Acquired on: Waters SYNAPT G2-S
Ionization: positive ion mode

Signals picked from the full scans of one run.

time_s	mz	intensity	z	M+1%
1142	528.511	4.9e2	-	-
1142	725.223	3.8e2	-	-
1142	637.303	2.3e2	-	-
1142	365.153	2.1e2	-	-
1143	440.172	2.8e2	-	-
1143	333.036	2.4e2	-	-
1143	637.463	2.0e2	-	-
1143	416.034	2.0e2	-	-
1143	280.094	1.9e2	-	-
1144	111.092	3.3e2	-	-
1144	326.965	2.8e2	-	-
1144	141.005	2.1e2	-	-
1144	453.209	1.8e2	-	-
1145	418.242	3.0e2	-	-
1145	230.139	2.5e2	-	-
1148	837.230	3.8e2	-	-
1148	547.356	1.9e2	-	-
1149	802.234	3.7e2	-	-
1149	632.112	3.5e2	-	-
1149	332.307	3.0e2	-	-
1149	200.987	2.7e2	-	-
1149	258.997	2.4e2	-	-
1149	404.990	2.0e2	-	-
1149	240.001	1.7e2	-	-
1150	803.244	4.2e2	-	-
1150	360.383	2.2e2	-	-
1151	389.395	5.3e2	-	-
1151	688.188	4.2e2	-	-
1151	537.155	3.8e2	-	-
1151	725.231	3.1e2	-	-
1151	539.159	3.1e2	-	-
1151	398.977	2.8e2	-	-
1151	100.971	2.2e2	-	-
1152	538.165	4.1e2	1	49
1152	398.972	4.1e2	-	-
1152	143.041	3.0e2	-	-
1152	400.978	2.6e2	-	-
1152	342.016	2.6e2	-	-
1152	259.937	2.4e2	-	-
1152	285.040	2.0e2	-	-
1153	232.921	2.7e2	-	-
1153	258.960	2.7e2	-	-
1153	257.957	2.5e2	-	-
1153	159.018	2.5e2	-	-
1154	180.978	3.8e2	-	-
1154	281.091	2.4e2	-	-
1154	727.224	2.1e2	-	-
1155	360.957	4.6e2	-	-
1155	472.449	3.7e2	-	-
1155	552.635	2.7e2	-	-
1155	209.153	2.2e2	-	-
1155	360.335	2.1e2	-	-
1155	216.941	2.0e2	-	-
1156	143.037	4.3e2	-	-
1156	176.875	4.1e2	-	-
1156	474.465	3.3e2	-	-
1156	333.083	2.3e2	-	-
1156	160.009	1.8e2	-	-
1156	517.346	1.7e2	-	-
1157	688.207	3.4e2	-	-
1157	198.976	2.7e2	-	-
1157	324.987	2.6e2	-	-
1157	300.024	2.3e2	-	-
1157	615.451	1.8e2	-	-
1157	523.597	1.7e2	-	-
1158	260.956	5.0e2	-	-
1158	429.087	3.4e2	-	-
1158	247.032	3.1e2	-	-
1158	502.495	2.7e2	-	-
1158	416.037	2.3e2	-	-
1159	420.967	4.1e2	-	-
1159	181.169	3.7e2	-	-
1159	307.052	2.5e2	-	-
1160	500.478	2.7e2	-	-
1160	332.913	2.1e2	-	-
1160	373.185	1.8e2	-	-
1161	259.938	2.8e2	-	-
1161	529.513	1.8e2	-	-
1161	283.047	1.7e2	-	-
1163	226.009	3.2e2	-	-
1163	161.983	2.8e2	-	-
1163	375.213	2.5e2	-	-
1163	274.976	2.3e2	-	-
1163	837.237	2.3e2	1	57
1163	539.157	2.1e2	-	-
1163	374.377	2.0e2	-	-
1164	280.096	2.5e2	-	-
1164	519.135	1.9e2	-	-
1165	133.063	3.8e2	-	-
1165	365.155	3.0e2	-	-
1165	139.123	2.3e2	-	-
1165	221.082	2.0e2	-	-
1166	357.067	2.6e2	-	-
1166	306.304	2.5e2	-	-
1166	542.559	2.3e2	-	-
1166	214.252	1.8e2	-	-
1167	402.405	4.8e2	-	-
1167	182.189	4.7e2	-	-
1167	488.507	4.6e2	-	-
1167	416.033	1.8e2	-	-
1168	786.231	4.4e2	-	-
1168	198.977	3.1e2	-	-
1168	802.232	2.6e2	-	-
1168	326.966	2.4e2	-	-
1169	360.955	4.6e2	-	-
1169	130.933	1.8e2	-	-
1170	763.209	3.5e2	-	-
1170	539.163	2.5e2	-	-
1170	632.113	2.5e2	-	-
1170	129.102	1.9e2	-	-
1170	693.178	1.8e2	-	-
1170	430.085	1.8e2	-	-
1171	787.227	3.4e2	-	-
1171	278.950	1.9e2	-	-
1172	414.954	5.2e2	-	-
1172	404.991	1.8e2	-	-
1173	496.954	3.7e2	-	-
1173	368.421	3.2e2	-	-
1173	261.129	2.6e2	-	-
1173	332.352	2.3e2	-	-
1173	409.182	2.3e2	-	-
1173	786.216	1.7e2	-	-
1174	528.510	3.9e2	-	-
1174	785.224	3.6e2	-	-
1174	157.974	2.7e2	-	-
1174	277.104	2.4e2	-	-
1174	417.032	1.8e2	-	-
1174	788.226	1.7e2	-	-
1174	247.002	1.7e2	-	-
1175	782.133	2.5e2	-	-
1176	400.980	1.9e2	-	-
1176	614.168	1.9e2	-	-
1176	310.201	1.7e2	-	-
1176	382.997	1.7e2	-	-
1177	500.479	3.7e2	-	-
1177	408.360	3.0e2	-	-
1177	489.315	2.5e2	-	-
1179	226.010	3.3e2	-	-
1179	394.435	2.5e2	-	-
1179	403.410	2.1e2	-	-
1180	260.957	5.1e2	-	-
1180	708.126	4.7e2	-	-
1180	689.198	3.8e2	-	-
1180	764.215	1.7e2	-	-
1181	232.919	4.2e2	-	-
1181	116.985	3.6e2	-	-
1181	552.632	3.1e2	-	-
1181	452.915	3.0e2	-	-
1181	376.355	2.9e2	1	37
1181	496.945	2.2e2	-	-
1181	505.105	2.2e2	-	-
1181	214.252	2.2e2	-	-
1181	316.996	2.1e2	-	-
1181	106.965	1.8e2	-	-
1182	803.243	3.2e2	1	49
1182	688.210	3.0e2	-	-
1182	258.995	2.1e2	-	-
1182	274.973	1.7e2	-	-
1183	278.953	3.6e2	-	-
1183	300.023	2.7e2	-	-
1184	420.963	3.8e2	-	-
1184	339.970	2.3e2	-	-
1184	160.900	2.2e2	-	-
1184	523.597	1.9e2	-	-
1184	283.048	1.8e2	-	-
1185	785.229	4.1e2	-	-
1185	294.928	4.0e2	-	-
1185	502.495	3.2e2	-	-
1185	516.531	2.9e2	-	-
1185	306.304	2.4e2	-	-
1185	533.344	2.0e2	-	-
1185	278.949	1.8e2	-	-
1185	593.434	1.8e2	-	-
1186	198.975	3.6e2	-	-
1186	145.027	3.0e2	-	-
1186	165.050	2.7e2	-	-
1186	389.399	2.4e2	-	-
1186	296.954	2.1e2	-	-
1186	354.940	2.0e2	-	-
1186	200.986	1.8e2	-	-
1187	763.214	3.6e2	-	-
1187	143.037	2.8e2	-	-
1187	529.513	2.7e2	-	-
1187	392.904	2.6e2	-	-
1187	321.129	2.4e2	-	-
1187	332.354	2.4e2	-	-
1187	324.986	2.2e2	-	-
1187	123.040	2.0e2	-	-
1187	373.185	2.0e2	-	-
1187	345.006	1.7e2	-	-
1187	416.033	1.7e2	-	-
1188	101.949	4.9e2	-	-
1188	101.008	4.7e2	-	-
1188	496.953	3.8e2	-	-
1188	363.371	3.1e2	-	-
1188	335.338	3.0e2	-	-
1188	165.113	2.6e2	-	-
1188	227.006	2.6e2	-	-
1188	314.920	2.4e2	-	-
1188	659.484	2.1e2	-	-
